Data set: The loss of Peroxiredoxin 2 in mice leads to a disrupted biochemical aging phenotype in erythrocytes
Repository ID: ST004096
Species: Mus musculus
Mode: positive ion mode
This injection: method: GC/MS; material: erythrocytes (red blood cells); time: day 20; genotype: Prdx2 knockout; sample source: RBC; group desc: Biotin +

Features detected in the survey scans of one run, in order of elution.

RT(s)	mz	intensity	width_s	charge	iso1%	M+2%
299	68.3	7.1e4	1	-	-	-
300	96.2	8.1e4	1	-	-	-
300	82.1	8.0e4	2	-	-	-
300	97.0	7.4e4	1	-	-	-
300	124.1	6.8e4	1	-	-	-
300	95.9	7.1e4	2	-	-	-
301	71.9	2.6e5	3	-	-	-
301	145.4	7.9e4	3	-	-	-
301	144.2	1.7e5	1	-	-	-
301	131.2	1.3e5	1	-	-	-
301	56.1	1.2e5	3	-	-	-
301	203.2	7.5e4	1	-	-	-
301	86.1	8.7e4	2	-	-	-
301	128.2	6.6e4	2	-	-	-
301	58.0	8.9e4	3	-	-	-
302	117.0	1.2e5	2	-	-	-
302	187.9	2.2e5	2	-	-	-
302	266.4	2.1e5	2	-	-	-
302	339.2	1.4e5	2	1	33	-
302	209.1	1.3e5	2	-	-	-
302	324.2	8.6e4	1	-	-	-
302	325.2	6.9e4	1	1	24	-
302	265.9	3.1e5	1	-	-	-
302	193.1	3.0e5	2	-	-	-
302	249.0	2.9e5	1	-	-	-
302	59.1	2.1e5	2	-	-	-
302	265.1	2.0e5	2	-	-	-
302	338.9	1.9e5	2	-	-	-
302	191.1	1.9e5	2	-	-	-
302	250.1	1.6e5	1	-	-	-
302	179.1	1.2e5	1	-	-	-
302	154.3	1.2e5	1	-	-	-
302	189.2	1.1e5	2	-	-	-
302	264.0	1.0e5	2	-	-	-
302	57.1	1.0e5	1	-	-	-
302	206.0	9.7e4	1	-	-	-
302	237.0	8.3e4	1	-	-	-
302	194.2	7.9e4	1	-	-	-
302	341.1	7.7e4	1	1	33	-
302	323.3	1.4e5	1	-	-	-
